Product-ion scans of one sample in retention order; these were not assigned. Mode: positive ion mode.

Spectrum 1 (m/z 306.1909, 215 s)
[159.1201[0.05] 159.8561[0.04] 164.2047[0.03] 165.1272[0.03] 177.1989[0.83] 217.2259[0.04] 243.2381[0.07] 261.2468[0.04] 275.0777[0.04] 278.3485[0.03] 287.2257[0.04] 288.3007[1.00] 289.2541[0.11]]

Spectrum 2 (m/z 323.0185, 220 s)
[125.1551[0.23] 125.9086[0.16] 127.1566[0.31] 129.0921[0.18] 139.0466[0.14] 153.1844[0.28] 174.9375[0.11] 193.2185[0.18] 205.2010[0.23] 213.8619[0.13] 239.2362[1.00] 245.0711[0.30] 248.0372[0.18] 267.2738[0.26] 270.1934[0.22] 279.3431[0.75] 281.0333[0.14] 304.3127[0.86]]

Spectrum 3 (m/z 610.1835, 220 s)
[149.0449[0.16] 167.0554[0.06] 221.0841[0.22] 225.0427[0.02] 239.0946[0.15] 281.0511[0.12] 285.0095[0.28] 299.0616[0.20] 344.9770[0.04] 355.0697[1.00] 400.9847[0.10] 415.0359[0.10] 418.9950[0.09]]

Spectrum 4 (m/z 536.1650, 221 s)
[149.0447[0.48] 167.0552[0.19] 221.0838[0.10] 223.0634[0.09] 225.0423[0.03] 239.0945[0.05] 281.0508[0.55] 299.0614[1.00] 326.9638[0.02] 341.0173[0.07] 344.9760[0.21] 355.0696[0.02] 359.0281[0.15] 415.0359[0.42] 503.1052[0.03]]

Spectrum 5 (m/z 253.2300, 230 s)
[89.1108[0.09] 103.1262[0.61] 133.1584[0.17] 147.1598[0.14] 151.1568[0.06] 177.1658[0.25] 179.1709[0.06] 180.2280[0.35] 183.1827[0.44] 193.1953[0.07] 195.2003[0.12] 207.2101[0.08] 209.2436[0.05] 217.1754[0.08] 221.2720[0.11] 235.2825[1.00] 236.2907[0.49] 236.9640[0.06]]

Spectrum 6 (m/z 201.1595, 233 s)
[58.0758[0.06] 74.0602[0.83] 82.0579[0.04] 100.1102[0.04] 111.1271[0.08] 123.0394[0.15] 128.0816[0.06] 138.1315[0.90] 145.1118[0.13] 153.1508[0.18] 156.1868[0.66] 165.1815[0.04] 168.1486[0.37] 169.0877[0.04] 171.1876[1.00] 173.1848[0.26] 182.2299[0.04] 183.1716[0.44]]

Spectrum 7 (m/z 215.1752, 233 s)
[97.1048[0.43] 116.0881[0.44] 123.1017[0.28] 133.0849[0.03] 138.0349[0.84] 139.1149[0.24] 140.0846[0.27] 140.9946[0.13] 142.1827[0.09] 145.1864[0.06] 157.1703[0.23] 159.1626[0.19] 171.2153[0.06] 173.0540[0.04] 182.2307[0.38] 183.1940[0.20] 197.2309[1.00] 198.2120[0.36]]

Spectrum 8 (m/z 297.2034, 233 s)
[195.1843[0.19] 227.1670[1.00] 227.9195[0.14] 265.2945[0.07] 279.3206[0.10]]

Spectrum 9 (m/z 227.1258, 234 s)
[140.1072[0.04] 151.1255[0.83] 151.8236[0.09] 167.1620[0.04] 169.1911[1.00] 181.0706[0.08] 181.8473[0.02] 191.2125[0.05] 195.1699[0.30] 195.8369[0.04] 197.2054[0.13] 210.2147[0.19]]

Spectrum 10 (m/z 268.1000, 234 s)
[136.0615[1.00] 268.1036[0.35]]

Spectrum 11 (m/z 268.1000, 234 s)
[136.0952[1.00] 197.1905[0.06] 209.2267[0.03] 210.1409[0.02] 236.2524[0.03] 250.2444[0.15] 251.2744[0.23]]

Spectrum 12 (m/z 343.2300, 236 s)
[123.1297[0.04] 143.1607[1.00] 181.1817[0.05] 201.1813[0.04] 211.1663[0.24] 269.2695[0.16] 270.2543[0.03] 283.2591[0.12] 285.3506[0.11] 313.3781[0.08] 315.0483[0.02] 325.3482[0.23] 326.3754[0.06]]

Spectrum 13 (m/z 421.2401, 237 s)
[347.3285[0.05] 359.3990[0.02] 376.4614[0.06] 389.3306[0.04] 403.4244[0.16] 404.3234[0.06] 412.8477[1.00] 413.9345[0.03]]

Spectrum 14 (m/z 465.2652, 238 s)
[223.2382[0.04] 249.2105[0.02] 251.2296[0.06] 265.2056[0.04] 293.3164[0.02] 335.3609[0.02] 407.4027[0.05] 421.4706[0.02] 433.4712[0.04] 447.4400[0.18] 448.4607[0.10] 456.8726[1.00] 457.9950[0.03]]

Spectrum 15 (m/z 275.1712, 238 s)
[91.9136[0.37] 118.9343[0.31] 164.1001[0.33] 171.1124[1.00] 191.0699[0.40] 194.1262[0.39] 222.1206[0.38] 224.7591[0.28] 233.1126[0.93] 240.1302[0.83] 246.8686[0.32] 247.1306[0.49]]

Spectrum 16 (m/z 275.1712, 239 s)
[59.0695[1.00] 138.0739[0.03] 161.1662[0.02] 170.2068[0.02] 172.0618[0.02] 188.1180[0.02] 205.2581[0.02] 215.1066[0.07] 229.2419[0.07] 233.2477[0.15] 237.2454[0.04] 240.2458[0.21] 241.0764[0.03] 248.0936[0.03] 256.3218[0.04] 257.2661[0.31] 258.2446[0.54]]

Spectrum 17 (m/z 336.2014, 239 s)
[97.1331[0.07] 115.0919[0.53] 121.1336[0.08] 123.1431[0.78] 141.1371[0.29] 157.0857[0.06] 169.0885[0.20] 181.2265[0.05] 215.2690[0.21] 251.3156[0.09] 261.2166[0.21] 262.1613[0.05] 273.0855[0.12] 283.1894[0.08] 290.7101[0.13] 301.1914[0.73] 318.2862[0.71] 319.3044[1.00]]

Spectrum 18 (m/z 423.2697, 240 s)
[94.9919[0.08] 102.0661[0.09] 140.1430[0.29] 145.1792[0.09] 151.0726[0.20] 183.0991[0.16] 209.0803[0.09] 209.9818[0.09] 223.1051[1.00] 225.2552[0.08] 241.8461[0.10] 304.8679[0.08] 349.1618[0.10]]

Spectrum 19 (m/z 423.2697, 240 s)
[223.2273[0.62] 239.2063[0.10] 269.2985[0.11] 324.3912[0.09] 329.3866[0.10] 342.2736[0.25] 349.3601[0.10] 359.2848[0.10] 360.3368[0.21] 363.3713[0.31] 365.4053[0.46] 366.3755[0.09] 391.2630[0.60] 393.3677[0.16] 404.4265[0.19] 405.3539[1.00] 406.2479[0.25] 414.9557[0.85]]

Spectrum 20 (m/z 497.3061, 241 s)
[165.2019[0.03] 186.2339[0.02] 227.2798[0.04] 239.2134[0.13] 269.2350[0.03] 271.2856[0.29] 281.2520[0.10] 315.2288[0.14] 409.3777[0.03] 421.4130[0.15] 423.4760[0.03] 433.3741[0.07] 437.3992[0.06] 439.4282[0.09] 465.4105[1.00] 479.4498[0.11] 488.3840[0.05]]

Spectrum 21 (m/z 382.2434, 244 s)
[115.1339[0.38] 123.0796[0.42] 123.1172[0.46] 140.1430[1.00] 154.1103[0.31] 166.0821[0.36] 190.8943[0.35] 231.8658[0.36] 258.8194[0.32] 337.3359[0.35] 352.8130[0.33] 354.3751[0.52]]

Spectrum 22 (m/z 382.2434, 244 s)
[97.1104[0.15] 99.0440[0.08] 115.0917[0.07] 123.0751[0.18] 137.1569[0.06] 141.1852[0.17] 166.1630[0.07] 217.1349[0.11] 269.3145[0.09] 308.1867[0.08] 310.3828[0.06] 319.2959[0.11] 324.3387[0.06] 331.3602[0.06] 346.3255[0.06] 350.3365[0.21] 364.3379[1.00] 365.2675[0.45]]

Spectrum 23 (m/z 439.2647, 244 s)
[140.1435[0.21] 151.0726[0.52] 152.9512[0.07] 163.0724[0.32] 183.0979[0.13] 195.0983[1.00] 223.1056[0.29] 225.8843[0.07] 239.1000[0.13] 251.1192[0.07] 313.1383[0.14] 327.0776[0.17] 351.2146[0.15] 365.1855[0.09] 381.1883[0.13] 395.2425[0.09] 407.1993[0.08] 426.3639[0.07]]

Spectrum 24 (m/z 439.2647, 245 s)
[123.1231[0.06] 223.2122[0.21] 239.1905[0.36] 307.3834[0.18] 339.6898[0.06] 351.4332[0.10] 358.2943[0.06] 363.4247[0.20] 375.3690[0.65] 379.4511[0.16] 381.4199[0.25] 382.3048[0.09] 383.4348[0.14] 395.3872[0.08] 407.3869[0.63] 409.3887[1.00] 410.1706[0.05] 421.5108[0.39]]

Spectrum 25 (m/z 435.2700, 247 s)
[187.2300[0.39] 197.1908[0.17] 213.2458[0.19] 271.2552[0.19] 287.3556[0.15] 289.2779[0.17] 323.1381[0.17] 331.3786[0.18] 343.4113[0.15] 347.4178[0.17] 361.4019[0.65] 377.3157[0.21] 387.4094[0.25] 391.3116[0.15] 403.4808[0.32] 417.3494[1.00] 418.4277[0.30] 426.8318[0.21]]

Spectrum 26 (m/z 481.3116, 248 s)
[123.1335[0.21] 141.1555[0.12] 157.0408[0.40] 239.2089[0.33] 265.2292[0.34] 335.3915[0.16] 369.2632[0.84] 387.3419[0.71] 405.3295[1.00] 407.4010[0.17] 421.4675[0.22] 423.3157[0.79] 437.4748[0.18] 449.5185[0.11] 462.6885[0.14] 463.5469[0.87] 464.4995[0.31] 473.0182[1.00]]

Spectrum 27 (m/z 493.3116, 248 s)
[123.0415[0.19] 151.0726[0.71] 163.0725[0.32] 165.0883[0.55] 181.0834[0.32] 187.1438[0.19] 195.0986[1.00] 197.0783[0.21] 206.0783[0.28] 207.0984[0.20] 213.1091[0.24] 236.1263[0.21] 239.1001[0.18] 239.1246[0.32] 255.1195[0.31] 271.0949[0.26] 287.1475[0.17] 345.1321[0.18]]

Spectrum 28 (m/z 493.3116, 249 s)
[187.2008[0.87] 188.0713[0.08] 195.2245[0.07] 227.2601[0.07] 239.2352[1.00] 271.3381[0.11] 277.2774[0.09] 279.3445[0.10] 287.2090[0.11] 329.3409[0.09] 345.2984[0.09] 399.3582[0.16] 403.4623[0.08] 417.2804[0.21] 419.3784[0.24] 461.3495[0.86] 464.4875[0.17] 475.4781[0.31]]

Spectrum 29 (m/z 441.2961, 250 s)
[115.0047[0.23] 140.1429[1.00] 187.1432[0.94] 190.1769[0.21] 236.7934[0.28] 252.7356[0.21] 293.1311[0.41] 309.1320[0.50] 309.1676[0.52] 347.3277[0.21] 367.1985[0.49] 372.7388[0.24] 381.2186[0.44]]

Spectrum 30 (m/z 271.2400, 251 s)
[74.0947[0.33] 100.1271[0.03] 113.0485[0.05] 156.1743[1.00] 171.1322[0.08] 183.2148[0.03] 195.1691[0.91] 197.1986[0.09] 225.2167[0.07] 239.2797[0.07] 241.2405[0.07] 253.2904[0.10]]

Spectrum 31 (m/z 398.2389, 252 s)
[99.1231[0.17] 101.0581[0.13] 113.1415[0.18] 123.0457[0.20] 263.3093[0.29] 265.3236[0.19] 281.2744[0.13] 295.3676[0.78] 302.1408[0.15] 329.3475[0.73] 341.4019[0.56] 345.0870[0.20] 353.4002[0.56] 362.8421[1.00] 368.3042[0.16] 381.4227[0.59] 389.4350[0.33] 390.2497[0.30]]

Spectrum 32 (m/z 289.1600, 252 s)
[98.0965[0.82] 138.1277[0.73] 139.0779[0.39] 140.1431[0.84] 149.0611[0.32] 157.0163[0.26] 174.0124[0.30] 183.0702[0.28] 184.1687[1.00] 185.1737[0.44] 188.1646[0.36] 202.1800[0.65] 204.1485[0.31] 232.1331[0.33] 289.1574[0.34]]

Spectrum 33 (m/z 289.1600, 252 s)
[115.0728[0.06] 138.1692[0.27] 139.1318[0.05] 140.0540[0.04] 151.1770[0.04] 157.1631[0.05] 184.2040[0.14] 184.9547[0.14] 214.2720[0.05] 232.1041[0.04] 233.1512[0.06] 241.9039[0.07] 243.2680[0.35] 244.2842[0.33] 254.1776[0.30] 257.2302[0.09] 271.2447[0.64] 272.2675[1.00]]

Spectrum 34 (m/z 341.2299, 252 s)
[165.0882[0.26] 195.0986[1.00] 209.0781[0.03] 241.1404[0.03] 247.1663[0.03] 267.1202[0.03] 271.1513[0.21] 277.1769[0.07] 309.2031[0.05] 341.2270[0.15]]

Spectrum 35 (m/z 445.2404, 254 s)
[123.1130[0.07] 137.0440[0.10] 139.0803[0.06] 181.1673[0.36] 183.0238[0.09] 195.1622[0.62] 195.8705[0.10] 239.2789[0.11] 253.3055[0.75] 255.2029[0.08] 311.2888[0.31] 313.3069[0.55] 353.3808[0.06] 371.3672[1.00] 385.3723[0.07] 413.4076[0.06] 427.4478[0.12] 429.2895[0.24]]

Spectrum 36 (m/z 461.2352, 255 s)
[123.0417[0.25] 137.0572[0.25] 181.0834[0.38] 183.0627[0.15] 195.0989[0.57] 197.0783[0.16] 209.1147[0.07] 237.1461[0.08] 253.1407[0.13] 255.1201[1.00] 269.1357[0.36] 271.1516[0.10] 313.1626[0.16] 329.1586[0.30] 329.1871[0.17] 387.2048[0.27] 401.2511[0.24] 461.2355[0.85]]

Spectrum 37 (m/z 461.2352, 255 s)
[137.0565[0.13] 181.1049[0.17] 195.1502[0.39] 197.1071[0.11] 209.1613[0.11] 237.1586[0.11] 253.2120[0.14] 255.1649[0.81] 269.1900[0.44] 271.2799[0.09] 313.2817[0.19] 327.2571[0.09] 329.2587[0.59] 343.3340[0.07] 387.3255[1.00] 401.3793[0.41] 429.2995[0.10] 443.3889[0.15]]

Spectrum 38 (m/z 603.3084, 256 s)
[267.3362[0.03] 281.1662[0.02] 313.2711[0.03] 339.2608[0.02] 341.3821[0.03] 355.3260[0.03] 387.3015[1.00] 397.2620[0.03] 441.4323[0.05] 471.2335[0.04] 515.4962[0.11] 529.4325[0.05] 543.4763[0.04] 545.4587[0.04] 555.5383[0.02] 571.5511[0.10] 585.5508[0.14] 594.4553[0.02]]

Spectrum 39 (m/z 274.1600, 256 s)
[239.2088[0.18] 257.1169[1.00] 257.7277[0.12]]

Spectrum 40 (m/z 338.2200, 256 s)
[97.0646[0.41] 105.0419[0.24] 107.8800[0.27] 123.0796[0.49] 140.1431[0.72] 154.9121[0.29] 156.1381[0.33] 180.9082[0.29] 199.9002[0.25] 206.0843[0.31] 212.0320[0.27] 225.9162[0.28] 254.1141[1.00] 315.3805[0.27]]

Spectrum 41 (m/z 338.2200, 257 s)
[97.0875[0.08] 115.1018[0.27] 123.1449[0.31] 138.1532[0.07] 187.1560[0.05] 206.1425[0.05] 209.2564[0.04] 212.2357[0.05] 236.2959[0.10] 261.2327[0.05] 267.3228[0.07] 275.2152[0.04] 280.2949[0.06] 282.3456[0.06] 289.3007[0.06] 293.3606[0.17] 320.3630[1.00] 321.2992[0.53]]

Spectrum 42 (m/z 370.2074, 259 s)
[89.1003[0.05] 133.0862[0.07] 177.1564[0.15] 221.2326[0.06] 265.2627[0.24] 309.2778[0.02] 353.3578[1.00] 354.2688[0.02]]

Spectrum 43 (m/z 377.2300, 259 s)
[106.9247[0.58] 128.1141[0.53] 140.1434[1.00] 151.9638[0.50] 179.1025[0.60] 191.1245[0.49] 218.2431[0.54] 240.2136[0.50] 251.1621[0.98]]

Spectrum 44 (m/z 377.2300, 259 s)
[97.1282[0.08] 205.2169[0.09] 213.1345[0.07] 222.2426[0.06] 251.2546[0.34] 252.2569[0.07] 271.2776[0.13] 279.7729[0.18] 283.6946[0.07] 294.9884[0.13] 304.2301[0.07] 305.3487[0.11] 329.3356[0.06] 331.8586[0.06] 342.3766[0.06] 359.3847[1.00] 360.3896[0.26] 368.3230[0.13]]

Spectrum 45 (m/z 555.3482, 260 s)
[123.0962[0.27] 157.1450[0.12] 181.1864[0.22] 215.1859[0.31] 409.4204[0.27] 423.4070[0.17] 425.4600[0.12] 427.4123[0.20] 443.4857[0.32] 461.3147[0.58] 479.3293[1.00] 481.5331[0.17] 495.4282[0.19] 497.4549[0.64] 523.4255[0.17] 525.2103[0.13] 537.4796[0.80] 546.7371[0.26]]

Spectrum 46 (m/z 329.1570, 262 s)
[95.0468[0.01] 123.0414[0.09] 125.0204[0.02] 136.0491[0.01] 137.0571[0.16] 138.0648[0.04] 165.0520[0.02] 181.0833[0.09] 183.0625[0.20] 195.0986[0.05] 197.0779[0.12] 197.1143[0.05] 237.1091[0.02] 239.0883[0.03] 255.1198[0.43] 255.1553[0.02] 329.1568[1.00]]

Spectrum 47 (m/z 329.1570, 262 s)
[123.0480[0.08] 137.1081[0.25] 138.0392[0.06] 165.1907[0.04] 181.1562[0.17] 183.1129[0.30] 195.1605[0.15] 197.1547[0.29] 211.2332[0.03] 237.2335[0.05] 239.2087[0.09] 253.2308[0.05] 255.1693[1.00] 269.2494[0.06] 271.2640[0.04] 297.2761[0.04] 311.2957[0.13]]

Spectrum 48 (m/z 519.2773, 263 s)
[181.1518[0.22] 195.1643[0.48] 237.2035[0.12] 239.2344[0.14] 253.2503[0.48] 255.2278[0.50] 267.2830[0.15] 295.3032[0.09] 311.3481[0.18] 313.3099[0.51] 327.3061[0.44] 371.3431[0.19] 385.4378[0.14] 387.3657[0.64] 445.4009[1.00] 459.4987[0.33] 487.4950[0.15] 510.5183[0.13]]

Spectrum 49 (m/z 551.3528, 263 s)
[123.0415[0.55] 123.0801[0.21] 137.0571[0.44] 181.0829[0.42] 187.1437[0.85] 195.0986[0.55] 197.0776[0.51] 211.0936[0.48] 255.1199[1.00] 269.1352[0.52] 271.0965[0.78] 271.1511[0.26] 285.1257[0.33] 327.1782[0.26] 329.1571[0.49] 343.1784[0.23] 345.1296[0.56] 495.2644[0.33]]

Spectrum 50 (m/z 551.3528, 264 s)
[187.2251[1.00] 215.1482[0.25] 255.2939[0.21] 267.2758[0.26] 271.2068[0.37] 285.3283[0.20] 329.3065[0.45] 343.3763[0.24] 345.2663[0.38] 419.3911[0.20] 475.3620[0.54] 477.4087[0.74] 493.4488[0.21] 495.5357[0.21] 517.6092[0.20] 519.5568[0.31] 533.5015[0.50] 540.1641[0.27]]

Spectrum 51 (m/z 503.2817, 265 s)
[133.0494[0.05] 133.0858[0.30] 137.0572[0.07] 139.0727[0.08] 177.1117[0.06] 181.0832[0.18] 195.0987[0.32] 197.1145[0.08] 239.1250[0.15] 253.1407[0.41] 255.1199[0.09] 297.1668[0.12] 311.1823[0.43] 313.1620[0.08] 369.2240[0.11] 371.2035[0.25] 429.2449[0.27] 503.2829[1.00]]

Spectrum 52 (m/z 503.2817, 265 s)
[133.0862[0.16] 177.1178[0.16] 181.1454[0.16] 195.1451[0.53] 221.2244[0.15] 239.2040[0.23] 253.2168[0.70] 297.2352[0.16] 309.2701[0.15] 311.2815[0.85] 353.2649[0.16] 369.3391[0.30] 371.2858[0.52] 397.3043[0.23] 429.3792[1.00] 485.3456[0.93] 486.3669[0.27] 494.9721[0.14]]

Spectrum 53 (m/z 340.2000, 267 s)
[99.0925[0.09] 154.1633[0.14] 169.2130[0.11] 250.3128[0.58] 254.3038[0.08] 265.2749[0.07] 267.2880[0.23] 270.2620[0.13] 281.3108[0.17] 282.2724[0.08] 294.3401[0.06] 295.2785[0.25] 304.3620[0.07] 305.3484[0.12] 308.3396[0.29] 322.3038[1.00] 323.3703[0.39] 325.3777[0.07]]

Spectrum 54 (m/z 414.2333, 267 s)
[133.0811[0.11] 177.1446[0.07] 221.1451[0.15] 265.1728[0.07] 281.3143[0.04] 309.2929[0.21] 325.3007[0.03] 339.2209[0.03] 353.2841[0.05] 381.4560[0.02] 395.3965[0.04] 396.4332[0.11] 397.3409[1.00]]

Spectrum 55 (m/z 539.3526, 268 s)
[123.0826[0.26] 137.1739[0.06] 157.1063[0.09] 181.1339[0.34] 215.0914[0.79] 409.3950[0.16] 411.3778[0.08] 427.3041[0.18] 445.3466[0.58] 463.3486[1.00] 479.3950[0.06] 481.4146[0.36] 506.3131[0.14] 507.4833[0.07] 521.4626[0.26] 522.2962[0.37] 530.3450[0.16] 531.1004[0.09]]

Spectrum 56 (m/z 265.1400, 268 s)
[113.0595[0.02] 121.0283[0.03] 123.0805[0.03] 123.1168[0.04] 125.0596[0.05] 137.0960[0.04] 149.0596[1.00] 149.0970[0.02] 192.1016[0.07] 201.1270[0.11] 205.1219[0.02] 207.1375[0.02] 219.1376[0.56] 247.1326[0.36] 247.1646[0.02] 265.1402[0.13]]

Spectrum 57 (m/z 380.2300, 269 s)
[97.1049[0.16] 99.1200[0.11] 113.1118[0.15] 123.1071[0.10] 155.1055[0.07] 157.1460[0.12] 167.2073[0.07] 195.2346[0.07] 266.2438[0.08] 299.3404[0.11] 306.2649[0.16] 317.2947[0.28] 323.3853[0.06] 335.3051[0.23] 345.3765[0.20] 348.4148[0.09] 362.2982[1.00] 363.3523[0.15]]

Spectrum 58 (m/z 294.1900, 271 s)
[101.1066[0.13] 112.1440[0.05] 193.1671[0.32] 202.1923[0.09] 208.1678[0.05] 213.7825[0.05] 217.1613[0.07] 220.2797[0.15] 236.2506[0.25] 241.2285[0.05] 249.2694[0.05] 258.2377[0.03] 259.2620[0.17] 264.3052[0.04] 276.3177[1.00] 277.2379[0.26] 278.1570[0.05] 280.3462[0.10]]

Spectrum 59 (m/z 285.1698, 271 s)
[123.1636[0.19] 137.1250[0.06] 139.1676[0.08] 140.1522[0.12] 167.2009[0.09] 183.1867[0.32] 184.1379[0.11] 197.1816[0.16] 211.2207[0.19] 225.2450[0.09] 227.2780[0.15] 229.2281[0.07] 239.2313[0.40] 249.3045[0.16] 266.2800[0.11] 267.2767[1.00] 268.2609[0.11] 270.3271[0.07]]

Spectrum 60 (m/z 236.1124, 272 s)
[113.0596[0.07] 123.0803[0.04] 138.1276[1.00] 149.0599[0.02] 150.0627[0.03] 151.0650[0.03] 154.1228[0.02] 159.0650[0.24] 193.1219[0.02] 206.1249[0.03] 207.1284[0.08] 208.1308[0.03] 218.1150[0.02] 218.1524[0.05]]

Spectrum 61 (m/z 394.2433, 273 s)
[88.1225[0.07] 97.0669[0.05] 99.1360[0.09] 113.0646[0.12] 123.1526[0.08] 141.1145[0.05] 209.2113[0.17] 289.2414[0.05] 295.3023[0.06] 313.2688[0.10] 331.3640[0.05] 334.2755[0.07] 359.2972[0.11] 362.4207[0.11] 363.3469[0.04] 375.4556[0.05] 376.4579[0.39] 377.3419[1.00]]

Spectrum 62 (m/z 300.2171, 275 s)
[114.1310[0.08] 151.0834[0.08] 154.1965[0.05] 170.1802[0.07] 175.1829[0.05] 176.0191[0.11] 199.2484[0.13] 210.0498[0.07] 212.2672[0.19] 268.3283[0.40] 283.3211[1.00] 285.2281[0.62]]

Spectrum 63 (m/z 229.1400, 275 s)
[74.0942[0.06] 109.1495[0.02] 111.1487[0.03] 113.1348[0.03] 123.1634[0.06] 137.0610[0.03] 138.1416[0.08] 139.1418[0.02] 140.1772[0.08] 151.1261[0.03] 155.1783[0.09] 167.1871[0.02] 169.1753[0.18] 171.1301[0.12] 183.1880[0.38] 211.1801[1.00] 212.2311[0.14] 214.2049[0.03]]

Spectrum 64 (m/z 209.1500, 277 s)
[113.1433[0.04] 123.1626[0.03] 133.1361[0.03] 135.1258[0.08] 139.1429[1.00] 151.1973[0.08] 153.1269[0.06] 163.1998[0.12] 167.1922[0.17] 177.1975[0.03]]

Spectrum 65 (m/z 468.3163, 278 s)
[99.0369[0.08] 111.1403[0.09] 123.1007[0.17] 141.0081[0.10] 157.1315[0.08] 295.3162[0.08] 329.2527[0.08] 353.2922[0.17] 369.3072[0.12] 387.2727[0.56] 392.3030[0.10] 405.2331[1.00] 408.2842[0.11] 410.3076[0.13] 423.3578[0.47] 449.4625[0.08] 450.4568[0.57] 451.4762[0.19]]

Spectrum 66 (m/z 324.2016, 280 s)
[131.1143[0.03] 139.0086[0.04] 156.0874[0.05] 173.1278[0.06] 180.1028[0.04] 207.2425[0.06] 210.0121[0.05] 246.3053[0.06] 249.7918[0.04] 251.3159[0.05] 254.1220[0.04] 265.2685[0.11] 279.3115[0.08] 289.2500[0.04] 292.3214[0.05] 306.2821[1.00] 307.2466[0.25] 309.3486[0.05]]

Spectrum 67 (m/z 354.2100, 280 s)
[175.1370[0.06] 196.2401[0.06] 236.2627[0.07] 254.2119[0.07] 264.3124[0.09] 266.2580[0.07] 285.3527[0.07] 290.2863[0.15] 291.2754[0.24] 294.3290[0.09] 295.2687[0.08] 296.3263[0.13] 307.3804[0.06] 319.3469[0.27] 322.3349[0.13] 324.7372[0.05] 336.3712[1.00] 337.3765[0.18]]

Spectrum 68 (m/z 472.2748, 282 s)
[123.1239[0.10] 253.0974[0.09] 339.3447[0.18] 340.3175[0.15] 369.3993[0.09] 383.3391[0.18] 384.2758[0.15] 385.3266[0.17] 397.4258[0.10] 398.3415[0.14] 403.2007[0.85] 411.3538[0.13] 412.3497[0.18] 437.3473[0.14] 453.4682[0.31] 454.3624[1.00] 455.4538[0.18] 463.9345[0.11]]

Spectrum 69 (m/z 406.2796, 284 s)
[111.0801[0.07] 123.0859[0.12] 141.0769[0.06] 155.1387[0.10] 157.0988[0.13] 167.1443[0.15] 185.0953[0.07] 207.2393[0.08] 225.2136[0.16] 291.2831[0.14] 304.2847[0.15] 309.2757[0.60] 325.2253[0.89] 332.3665[0.07] 343.2764[1.00] 361.2728[0.10] 388.3696[0.39] 389.3131[0.20]]

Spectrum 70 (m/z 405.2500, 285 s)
[123.0837[0.15] 153.1738[0.12] 169.2124[0.09] 184.1901[0.10] 197.0593[0.08] 211.1721[0.07] 239.2562[0.09] 241.1158[0.09] 273.3123[0.19] 324.3936[0.11] 330.3811[0.09] 331.4036[0.36] 341.7158[0.33] 360.4120[0.22] 370.3663[0.10] 373.4451[0.11] 387.4259[1.00] 388.4097[0.44]]

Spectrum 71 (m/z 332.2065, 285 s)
[123.1654[0.04] 131.1535[0.04] 167.1649[0.04] 169.1615[0.08] 171.0871[0.04] 185.1746[0.05] 187.2153[0.03] 197.1580[0.05] 209.2476[0.04] 211.1658[0.16] 227.0841[0.04] 251.2793[0.13] 269.2046[0.84] 269.9267[0.11] 287.1844[0.52] 287.8442[0.04] 297.2569[0.22] 315.2608[1.00]]

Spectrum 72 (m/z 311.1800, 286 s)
[111.1444[0.07] 123.0525[0.11] 137.0341[0.06] 139.1861[0.06] 140.1815[0.21] 151.1838[0.07] 153.0566[0.10] 163.1520[0.06] 195.1635[0.12] 235.2649[0.06] 237.2151[0.09] 251.1454[0.12] 253.2240[0.41] 254.2213[0.11] 265.3345[0.11] 279.2802[0.23] 293.2636[1.00] 294.3286[0.12]]

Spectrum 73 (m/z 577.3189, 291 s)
[181.0866[0.13] 195.1430[0.22] 239.1963[0.13] 253.2147[0.48] 255.2819[0.27] 311.2769[0.51] 313.2614[0.34] 325.3513[0.25] 369.3280[0.23] 371.3422[0.44] 385.3671[0.42] 429.3857[0.14] 443.4271[0.19] 445.3812[0.57] 503.4526[1.00] 517.4929[0.25] 545.3776[0.16] 559.6052[0.12]]

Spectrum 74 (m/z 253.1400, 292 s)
[113.0750[0.03] 115.1462[0.04] 123.1472[0.09] 137.1101[0.03] 138.1143[0.03] 151.1337[0.03] 153.1489[0.05] 165.1214[0.03] 175.2229[0.06] 179.2146[0.05] 189.1946[0.03] 193.2038[0.09] 195.1974[0.24] 211.1989[0.06] 217.2667[0.10] 221.2168[0.13] 235.2209[1.00] 236.2736[0.06]]

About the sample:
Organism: Homo sapiens
Instrument: LTQ Orbitrap Velos
Method: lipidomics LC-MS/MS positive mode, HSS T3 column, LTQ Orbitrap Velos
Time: 36 h
Treatment: mock infection
Material: primary human airway epithelial cells
Title: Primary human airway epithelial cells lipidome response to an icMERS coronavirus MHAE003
